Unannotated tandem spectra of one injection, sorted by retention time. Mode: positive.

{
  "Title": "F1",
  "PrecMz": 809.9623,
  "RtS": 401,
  "mz": [360.1910,263.1383,361.1948,809.9612,459.2591,264.1420,200.1394,70.0642,362.1970,228.1340],
  "ab": [100,21,21,17,4,3,3,3,2,2]
}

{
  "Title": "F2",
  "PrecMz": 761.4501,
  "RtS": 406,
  "mz": [360.1918,263.1389,752.9414,753.4427,229.1547,361.1952,211.1442,70.0642,183.1499,707.3907,753.9441,759.4379,215.1392,321.1557,264.1409,126.0540,754.4443,186.1244,72.0797,86.0959,459.2625,208.0711,195.1133,293.1603],
  "ab": [100,27,22,20,19,19,13,12,11,10,9,7,7,6,5,4,4,4,3,3,3,3,3,3]
}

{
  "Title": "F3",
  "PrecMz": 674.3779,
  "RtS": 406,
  "mz": [674.3755,183.1487,116.0703,261.1245,211.1444,233.1291,70.0645,136.0758,110.0708,217.1340,120.0808,229.1553,326.2091,245.1288,86.0963],
  "ab": [100,17,16,15,15,13,12,11,10,10,9,8,6,6,5]
}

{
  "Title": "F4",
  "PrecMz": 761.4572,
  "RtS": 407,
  "mz": [360.1927,263.1397,753.4435,752.9418,361.1956,229.1553,70.0647,211.1443,183.1493,753.9438,759.4398,707.3911,321.1570,86.0964,264.1441,126.0555,195.1128,459.2613,72.0798,215.1397,293.1603],
  "ab": [100,24,19,18,18,15,12,10,9,9,9,8,6,5,5,4,4,3,3,3,3]
}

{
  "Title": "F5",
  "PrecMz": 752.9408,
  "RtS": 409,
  "mz": [360.1922,263.1393,361.1951,752.9426,459.2603,70.0645,264.1425,362.1984,72.0802,638.3524,751.4366],
  "ab": [100,25,22,10,4,4,4,3,2,2,2]
}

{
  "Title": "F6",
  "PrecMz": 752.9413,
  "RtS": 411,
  "mz": [360.1918,263.1389,361.1948,752.9426,459.2605,264.1425,70.0644,362.1977],
  "ab": [100,23,22,11,5,4,3,3]
}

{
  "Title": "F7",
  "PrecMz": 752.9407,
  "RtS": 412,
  "mz": [360.1911,263.1386,361.1943,752.9406,459.2596,264.1419,70.0643,362.1972],
  "ab": [100,23,21,11,5,3,3,3]
}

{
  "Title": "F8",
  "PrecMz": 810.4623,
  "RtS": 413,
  "mz": [360.1916,263.1389,361.1951,810.4613,459.2602,362.1970,264.1422,200.1397,70.0645],
  "ab": [100,22,21,15,4,3,3,3,3]
}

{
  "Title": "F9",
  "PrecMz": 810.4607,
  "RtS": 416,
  "mz": [360.1919,263.1392,361.1949,810.4597,575.2810,459.2604,264.1419,245.1263,70.0647,362.1973,229.1543,638.3533,228.1349,308.1977,72.0797],
  "ab": [100,22,20,16,5,4,3,3,3,3,2,2,2,2,2]
}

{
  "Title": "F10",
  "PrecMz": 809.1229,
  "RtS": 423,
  "mz": [245.1133,809.1215,360.1918,583.3241,70.0647,246.1168,263.1391,799.4668,566.3310,230.1136,361.1955,455.2643,229.1545,342.1799,799.9677,197.1298,169.1336,296.1976,86.0958,602.3382,602.8411,215.1381,120.0804],
  "ab": [100,56,42,13,13,12,11,10,9,7,7,7,7,6,6,5,5,5,5,4,4,3,3]
}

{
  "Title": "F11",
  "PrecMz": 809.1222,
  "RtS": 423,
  "mz": [245.1134,809.1223,360.1920,246.1158,70.0644,583.3239,566.3303,799.4684,342.1817,263.1389,230.1138,799.9679,361.1947,101.0703,296.1961,197.1287,229.1543,455.2666,584.3295,169.1328,800.4710,453.2453,355.1614,86.0960,749.9324,567.3300,120.0812,84.0446],
  "ab": [100,51,30,12,12,12,9,9,8,7,7,7,7,5,5,5,4,4,4,4,4,3,3,3,3,3,3,3]
}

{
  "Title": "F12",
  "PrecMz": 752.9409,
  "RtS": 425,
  "mz": [360.1914,263.1391,361.1946,752.9385,70.0645,264.1432,459.2599,362.1975,72.0801,211.1438],
  "ab": [100,28,20,13,5,4,4,3,2,2]
}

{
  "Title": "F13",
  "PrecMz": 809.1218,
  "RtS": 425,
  "mz": [245.1130,809.1212,246.1165,583.3232,70.0647,360.1923,799.4667,566.3305,342.1811,799.9653,296.1973,455.2650,197.1281,101.0703,453.2455,169.1339,584.3261,427.2709,230.1129,602.3391,567.3322,803.1148,120.0805,611.8477,800.4683,332.1944,472.2912,263.1381],
  "ab": [100,50,12,11,10,9,8,8,6,6,5,5,5,5,4,4,4,3,3,3,3,3,3,3,3,3,3,3]
}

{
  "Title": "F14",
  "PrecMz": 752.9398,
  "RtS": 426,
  "mz": [360.1910,263.1382,361.1945,752.9395,70.0642,264.1419,459.2596,362.1983,229.1542,211.1439,126.0543,72.0797,195.1123],
  "ab": [100,27,22,14,5,4,4,3,3,2,2,2,2]
}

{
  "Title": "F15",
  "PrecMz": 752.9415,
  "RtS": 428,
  "mz": [360.1918,263.1392,361.1945,752.9385,70.0645,264.1418,229.1549,72.0800,459.2602,211.1434,183.1494,362.1991,126.0546,308.1984],
  "ab": [100,26,21,14,6,4,3,3,3,3,3,3,3,2]
}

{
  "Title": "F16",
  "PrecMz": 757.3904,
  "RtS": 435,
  "mz": [229.1554,70.0646,344.1827,757.3870,230.1580,227.1021,245.1134,199.1075,183.1481,337.2240,267.1342,217.1343,360.1922,155.0816,120.0801],
  "ab": [100,42,36,22,15,14,13,10,10,8,8,7,6,6,5]
}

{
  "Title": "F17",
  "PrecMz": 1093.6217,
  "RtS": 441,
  "mz": [344.1808,1093.6161,227.1018,926.4932,345.1845,583.3230,927.4990,199.1071,229.1180,342.1812,247.1292,70.0640,455.2649,1032.6063,308.1946,472.2390,928.4980,454.2297,584.3260,638.3497,472.2899,200.1390,245.1141,594.3251,228.1056,365.2179,409.2421,120.0802],
  "ab": [100,93,31,27,17,17,13,13,10,9,8,7,7,6,6,6,5,5,5,5,4,4,4,4,4,4,4,4]
}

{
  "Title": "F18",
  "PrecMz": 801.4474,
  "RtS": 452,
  "mz": [360.1915,263.1391,361.1941,801.4475,696.3977,696.9009,70.0643,697.4000,264.1424,638.3486,308.1968,229.1543,362.1990,195.1131,459.2600,409.2431,245.1139,72.0796],
  "ab": [100,25,22,14,9,6,5,4,4,4,3,3,3,3,3,3,3,2]
}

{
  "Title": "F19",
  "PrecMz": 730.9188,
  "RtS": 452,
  "mz": [730.9138,229.1546,70.0641,261.1236,120.0799,245.1246,233.1290,230.1573,217.1327,136.0751,183.1498,211.1438],
  "ab": [100,68,16,15,13,12,12,10,10,9,7,5]
}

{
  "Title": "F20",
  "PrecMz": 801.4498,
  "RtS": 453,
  "mz": [360.1916,263.1394,361.1949,801.4466,696.3975,696.8987,70.0642,697.4019,264.1425,409.2448,362.1967,459.2607,229.1530,245.1128,638.3492,197.1275,195.1131,72.0796,296.1960,126.0554],
  "ab": [100,22,20,14,10,7,4,4,3,3,3,3,3,3,3,3,3,2,2,2]
}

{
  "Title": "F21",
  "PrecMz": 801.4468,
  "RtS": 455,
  "mz": [360.1922,263.1390,361.1951,801.4481,696.3970,696.8997,70.0644,264.1429,229.1546,459.2613,409.2457,362.1971,697.3995,72.0802,638.3498,197.1283],
  "ab": [100,22,20,11,9,7,5,4,3,3,3,3,2,2,2,2]
}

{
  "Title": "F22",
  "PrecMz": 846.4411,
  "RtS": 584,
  "mz": [119.0855,415.2115,135.0802,437.1941,432.2375,416.2155,281.1383,120.0887,433.2409,129.0547,147.0645,434.1845,300.1128,233.0765,136.0841],
  "ab": [100,61,33,32,27,15,14,9,6,6,5,5,4,4,3]
}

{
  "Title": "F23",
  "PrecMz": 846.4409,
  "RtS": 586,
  "mz": [119.0854,415.2120,135.0807,437.1938,432.2381,416.2152,281.1391,120.0890,433.2420,147.0652,129.0549,300.1129,434.1844,233.0757,136.0840,417.2209,107.0863],
  "ab": [100,66,33,27,26,15,12,9,6,5,5,4,3,3,3,2,2]
}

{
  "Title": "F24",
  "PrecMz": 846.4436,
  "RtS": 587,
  "mz": [119.0855,415.2117,135.0806,432.2377,437.1938,416.2152,281.1393,120.0888,433.2419,129.0542,147.0649,136.0839,300.1111,233.0755,434.1882,417.2155,133.0651],
  "ab": [100,63,34,27,26,15,11,10,6,5,5,3,3,3,3,2,2]
}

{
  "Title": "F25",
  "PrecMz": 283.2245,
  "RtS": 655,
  "mz": [173.0841,186.0923,144.0811,174.0898,184.0761,198.0917,200.1065,187.0998,283.2256,172.0759],
  "ab": [100,22,12,8,7,5,5,5,5,3]
}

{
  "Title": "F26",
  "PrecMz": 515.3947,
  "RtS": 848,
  "mz": [350.2575,350.7594,231.1427,112.0277,515.3951,223.0488,387.2412,295.1942,131.0012,313.2049,351.2607,331.2163,95.0848,85.1008,313.2729,109.1011],
  "ab": [100,43,39,36,35,23,16,15,14,10,8,8,5,5,4,3]
}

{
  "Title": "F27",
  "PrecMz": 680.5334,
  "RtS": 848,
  "mz": [353.2661,350.2580,515.3953,350.7598,515.8969,231.1429,354.2695,351.2611,516.3983,387.2413,516.9004,240.1485],
  "ab": [100,95,43,41,29,22,18,11,11,3,3,2]
}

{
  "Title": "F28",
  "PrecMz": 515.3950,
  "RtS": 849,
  "mz": [350.2574,350.7591,231.1424,515.3959,112.0277,223.0489,295.1948,131.0013,387.2423,313.2046,351.2602,331.2158,85.1004,121.0326,95.0854,240.1486,296.1995,71.0847,314.2093,149.0122,313.2715,109.1011],
  "ab": [100,39,39,37,29,23,16,16,14,11,11,6,5,5,5,4,4,3,3,3,3,3]
}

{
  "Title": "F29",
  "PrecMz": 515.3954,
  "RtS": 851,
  "mz": [350.2577,350.7597,231.1431,515.3951,112.0278,223.0490,387.2415,295.1954,131.0018,313.2058,351.2620,331.2160,85.1004,240.1483,95.0849,71.0847,351.7607,388.2443,109.1016,296.1970,185.1273,314.2079],
  "ab": [100,40,37,29,27,19,17,16,13,12,9,6,6,5,5,3,3,3,3,3,3,2]
}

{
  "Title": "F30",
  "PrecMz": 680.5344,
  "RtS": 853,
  "mz": [353.2661,350.2581,515.3951,350.7599,515.8963,231.1427,354.2701,516.3986,351.2610,387.2426,516.9005,351.7611,352.2544],
  "ab": [100,86,44,33,27,18,17,12,10,4,3,2,2]
}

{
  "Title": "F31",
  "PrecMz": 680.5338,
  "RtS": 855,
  "mz": [353.2666,350.2584,515.3952,350.7602,515.8969,231.1429,354.2693,516.3995,351.2618,387.2412,313.2748],
  "ab": [100,86,44,36,29,18,18,11,9,4,2]
}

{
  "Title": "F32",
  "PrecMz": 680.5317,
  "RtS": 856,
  "mz": [353.2670,515.3964,350.2581,231.1433,515.8974,350.7601,354.2704,112.0274,516.3997,387.2427,223.0496,295.1935,313.2056,240.1482,351.2619,313.2736,131.0013,516.8984,331.2167,95.0857,232.1459],
  "ab": [100,48,43,41,34,19,17,10,10,9,8,6,4,4,4,3,3,3,3,2,2]
}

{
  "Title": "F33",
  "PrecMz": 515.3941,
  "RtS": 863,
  "mz": [350.2568,350.7585,231.1426,112.0272,515.3949,223.0486,131.0008,295.1945,387.2405,351.2605,313.2038,331.2146,85.0999,95.0840],
  "ab": [100,42,39,32,29,25,16,15,14,13,11,8,6,5]
}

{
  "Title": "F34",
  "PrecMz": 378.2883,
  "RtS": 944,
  "mz": [378.2885,131.0018,341.3053,112.0276,376.2595,267.2673,323.2259,341.2379,95.0846,342.3099,85.1010,97.1005],
  "ab": [100,35,31,30,22,22,21,17,14,12,11,10]
}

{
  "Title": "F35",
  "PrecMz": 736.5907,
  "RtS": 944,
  "mz": [381.2971,378.2892,557.4412,382.3011,378.7906,557.9437,558.4456,245.1590,379.2924],
  "ab": [100,36,23,18,16,16,6,5,5]
}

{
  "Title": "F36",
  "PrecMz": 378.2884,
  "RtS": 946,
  "mz": [378.2873,341.3051,267.2684,131.0010,112.0281,376.2579,323.2261,95.0853,341.2372,342.3103,359.3152,268.2727,223.0495,85.1009],
  "ab": [100,44,41,28,24,22,22,22,21,17,16,12,12,12]
}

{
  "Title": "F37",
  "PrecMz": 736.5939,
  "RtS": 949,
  "mz": [381.2978,378.2896,557.4428,382.3008,378.7911,557.9443,558.4456,379.2924,245.1585],
  "ab": [100,29,19,17,13,13,5,4,4]
}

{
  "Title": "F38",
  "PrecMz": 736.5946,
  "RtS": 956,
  "mz": [381.2972,557.4424,378.2892,245.1584,382.3010,557.9445,378.7904,558.4453,112.0275,415.2748,379.2926,223.0494],
  "ab": [100,21,18,17,16,14,8,6,3,3,3,3]
}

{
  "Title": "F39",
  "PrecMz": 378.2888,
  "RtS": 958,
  "mz": [378.2878,131.0013,376.2590,341.3038,267.2690,323.2256,341.2368,95.0852,85.1008,112.0282],
  "ab": [100,36,32,31,21,17,17,15,14,13]
}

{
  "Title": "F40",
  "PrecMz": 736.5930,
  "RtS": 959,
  "mz": [381.2976,378.2886,557.4417,382.3004,557.9438,378.7899,558.4441,245.1587,379.2917],
  "ab": [100,23,16,15,12,11,5,3,2]
}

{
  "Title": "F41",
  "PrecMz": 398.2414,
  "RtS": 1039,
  "mz": [398.2416,338.3417,339.3445],
  "ab": [100,27,6]
}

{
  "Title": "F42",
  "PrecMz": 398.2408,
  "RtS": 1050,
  "mz": [398.2406,338.3408,339.3431],
  "ab": [100,18,6]
}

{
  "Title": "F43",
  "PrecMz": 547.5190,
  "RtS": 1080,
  "mz": [210.1851,547.5189,227.2123,211.1884,95.0852],
  "ab": [100,34,16,12,5]
}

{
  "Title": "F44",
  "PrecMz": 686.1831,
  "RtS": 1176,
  "mz": [223.0643,355.0701,281.0514,371.1019,299.0623,225.0431,207.0323,297.0827,73.0460,686.1807,285.0106,266.9987,372.1025,356.0697,282.0522,224.0647,373.0851,300.0634,341.0179,429.0881,283.0489,359.0290,357.0679,147.0645,298.0843,208.0327,226.0452,301.0603],
  "ab": [100,76,73,65,52,37,35,31,27,25,22,22,21,20,18,16,16,13,12,12,10,9,9,9,8,8,7,7]
}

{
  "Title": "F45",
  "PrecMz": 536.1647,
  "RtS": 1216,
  "mz": [281.0509,299.0621,147.0652,149.0449,73.0461,282.0518,503.1060,300.0630,519.1384,221.0847,326.9660,536.1646,344.9769,225.0434,207.0325,504.1068,283.0497,415.0369,520.1373,505.1070,167.0557,223.0641,341.0181,148.0667,265.0202,301.0599,359.0295,150.0452],
  "ab": [100,68,54,40,37,25,25,16,15,15,14,13,11,10,10,10,10,8,8,7,7,7,6,6,6,5,5,5]
}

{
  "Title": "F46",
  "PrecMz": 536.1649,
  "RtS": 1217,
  "mz": [281.0510,147.0652,299.0616,149.0448,73.0461,282.0510,503.1073,326.9660,221.0845,519.1382,300.0622,283.0480,536.1635,504.1069,207.0328,344.9763,415.0362,225.0429,223.0638,341.0178,265.0194,148.0666,520.1379,301.0599,239.0956,505.1048,167.0552,150.0457],
  "ab": [100,54,53,36,28,25,23,15,15,13,13,11,11,10,9,8,7,7,6,6,6,6,5,5,5,5,4,4]
}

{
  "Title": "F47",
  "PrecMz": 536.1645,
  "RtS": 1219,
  "mz": [281.0506,299.0613,147.0651,149.0446,73.0460,282.0511,503.1060,519.1374,326.9656,221.0843,300.0624,536.1638,504.1070,283.0479,207.0318,344.9763,415.0364,148.0661,341.0175,223.0635,225.0428,520.1375,505.1050,265.0197,301.0591,239.0952,359.0283,167.0554],
  "ab": [100,55,51,31,28,25,25,14,14,13,12,11,11,11,10,8,7,7,6,6,6,6,5,5,5,5,4,4]
}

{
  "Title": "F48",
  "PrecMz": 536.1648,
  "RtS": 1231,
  "mz": [281.0514,299.0629,147.0659,149.0455,73.0465,282.0520,503.1084,326.9666,221.0846,519.1395,300.0641,536.1659,207.0329,344.9779,504.1081,283.0500,225.0442,415.0373,223.0642,341.0197,265.0213,148.0663,301.0620,167.0569,520.1404,150.0454,505.1058,239.0950],
  "ab": [100,62,55,36,32,26,21,15,14,14,14,10,10,9,9,8,8,8,7,7,7,6,6,6,5,5,5,4]
}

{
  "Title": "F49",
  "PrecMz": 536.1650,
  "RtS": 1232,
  "mz": [281.0520,299.0626,147.0658,73.0462,149.0454,503.1074,282.0518,300.0638,536.1657,326.9673,519.1379,221.0847,283.0484,504.1092,207.0332,344.9774,225.0427,415.0363,341.0186,223.0642,167.0566,148.0668,301.0604,239.0964,505.1071,265.0206,150.0459,327.9674],
  "ab": [100,60,52,39,38,27,22,15,15,13,13,12,11,11,10,9,9,8,8,8,7,6,6,6,6,5,5,5]
}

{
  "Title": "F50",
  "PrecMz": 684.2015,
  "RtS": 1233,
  "mz": [684.2012,73.0464,341.0187,429.0892,221.0852,359.0299,147.0660,355.0699,149.0447,225.0435,207.0323,266.9999,239.0959,281.0514,430.0908,285.0101,299.0627,342.0189,360.0312,222.0848,356.0705,431.0890,343.0164,223.0634,400.9878,361.0274,74.0454,226.0437],
  "ab": [100,78,61,58,58,57,47,41,39,35,33,27,26,26,22,20,20,19,15,13,12,11,10,9,8,8,8,7]
}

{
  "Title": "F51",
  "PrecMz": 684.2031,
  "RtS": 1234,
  "mz": [684.2010,73.0461,221.0844,341.0182,429.0879,147.0657,359.0293,355.0696,149.0445,207.0324,225.0432,281.0509,239.0952,266.9993,285.0105,342.0191,430.0891,299.0621,360.0298,431.0865,222.0853,356.0714,223.0641,400.9848,282.0536,148.0652,361.0284,324.9877],
  "ab": [100,68,58,58,57,54,44,36,31,28,27,26,25,25,21,19,19,16,12,12,12,11,9,9,7,6,6,6]
}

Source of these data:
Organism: Burkholderia
Acquired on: impact
Time: 48 h
Strain: Burkholderia ambifaria H14274
Medium: LB
Extract: solid-phase extraction
Study: Burkholderia trimethoprim LB
